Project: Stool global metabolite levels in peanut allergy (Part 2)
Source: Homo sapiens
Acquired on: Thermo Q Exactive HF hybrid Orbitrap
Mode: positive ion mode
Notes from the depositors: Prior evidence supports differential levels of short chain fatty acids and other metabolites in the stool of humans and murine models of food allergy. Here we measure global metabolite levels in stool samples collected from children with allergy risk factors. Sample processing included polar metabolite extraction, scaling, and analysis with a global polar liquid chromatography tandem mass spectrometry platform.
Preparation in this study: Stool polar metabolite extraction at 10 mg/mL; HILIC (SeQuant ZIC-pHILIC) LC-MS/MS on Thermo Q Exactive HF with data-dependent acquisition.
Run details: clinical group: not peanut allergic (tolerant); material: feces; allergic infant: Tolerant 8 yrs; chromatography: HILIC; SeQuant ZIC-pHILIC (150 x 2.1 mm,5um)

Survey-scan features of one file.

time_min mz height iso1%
4.62 226.1267 2.3e5 -
4.62 382.1477 2.3e5 -
4.62 152.1285 2.0e5 -
4.62 220.1087 1.6e5 -
4.62 211.0717 1.4e5 -
4.62 312.1453 1.4e5 -
4.64 232.1546 4.5e5 -
4.64 243.1336 3.7e5 -
4.64 236.1226 1.5e5 -
4.67 146.9807 5.3e5 -
4.67 193.0977 2.0e5 -
4.67 224.0916 1.8e5 -
4.67 117.0550 1.4e5 -
4.67 236.1025 1.4e5 -
4.67 306.1171 1.3e5 -
4.69 252.1228 3.9e5 -
4.69 269.1128 3.5e5 -
4.69 132.1023 2.3e5 -
4.69 317.1115 1.6e5 -
4.69 200.0555 1.6e5 -
4.69 312.1426 1.5e5 -
4.69 248.1023 1.4e5 -
4.69 123.0556 1.4e5 -
4.71 382.1513 1.9e5 -
4.71 303.1352 1.8e5 -
4.73 201.1236 3.9e5 -
4.73 175.1161 3.6e5 -
4.73 196.1084 2.4e5 -
4.73 261.1435 2.0e5 -
4.73 217.0709 1.5e5 -
4.73 81.0342 1.4e5 -
4.73 216.0869 1.3e5 -
4.73 236.1848 1.3e5 -
4.76 267.1348 4.4e5 -
4.76 254.1032 4.0e5 -
4.76 232.1179 2.1e5 -
4.76 189.0761 1.9e5 -
4.76 317.1146 1.7e5 -
4.76 167.0707 1.4e5 -
4.77 269.1140 3.2e5 -
4.77 288.1929 2.4e5 -
4.77 283.1297 2.3e5 -
4.77 334.1630 1.7e5 -
4.77 242.1032 1.4e5 -
4.77 255.1713 1.3e5 -
4.80 237.0869 4.8e5 -
4.80 237.1240 2.5e5 -
4.82 97.0402 6.9e5 -
4.82 319.1290 5.2e5 19
4.82 225.0870 3.1e5 -
4.82 288.1903 3.0e5 -
4.82 171.0768 2.1e5 -
4.82 272.1115 2.0e5 -
4.82 176.0380 1.9e5 -
4.82 189.0761 1.7e5 -
4.82 334.1661 1.7e5 -
4.82 152.0652 1.6e5 -
4.82 114.0554 1.6e5 -
4.82 595.3489 1.5e5 -
4.84 140.0709 6.0e5 -
4.84 222.0763 5.2e5 -
4.84 258.1440 4.9e5 16
4.84 209.0923 2.5e5 -
4.84 302.1485 2.1e5 -
4.84 216.1237 1.9e5 -
4.84 220.1077 1.7e5 -
4.84 227.1390 1.5e5 -
4.86 151.0968 7.8e5 -
4.86 319.1276 3.7e5 27
4.86 128.1074 2.7e5 -
4.86 218.0924 1.5e5 -
4.86 327.1536 1.3e5 -
4.86 336.1640 1.3e5 -
4.86 262.1061 1.3e5 -
4.89 257.1499 2.1e5 -
4.91 203.0917 3.0e5 -
4.91 162.0553 2.4e5 -
4.93 281.1485 6.4e5 -
4.93 228.1233 4.6e5 -
4.93 195.1132 2.8e5 -
4.93 180.1022 2.2e5 -
4.93 167.0931 2.0e5 -
4.93 135.1172 2.0e5 -
4.93 163.0619 1.9e5 -
4.93 130.0867 1.6e5 -
4.93 271.0732 1.5e5 -
4.95 200.1283 7.1e5 11
4.95 258.1450 6.3e5 -
4.95 218.1025 5.8e5 -
4.95 281.1504 5.2e5 -
4.95 224.1284 5.0e5 -
4.95 243.1340 4.4e5 -
4.95 267.1328 4.1e5 -
4.95 168.0771 3.9e5 -
4.95 218.0482 2.9e5 -
4.95 132.1023 2.3e5 -
4.95 290.1220 2.3e5 -
4.95 257.1484 2.0e5 -
4.95 187.1081 1.8e5 -
4.95 227.0916 1.4e5 -
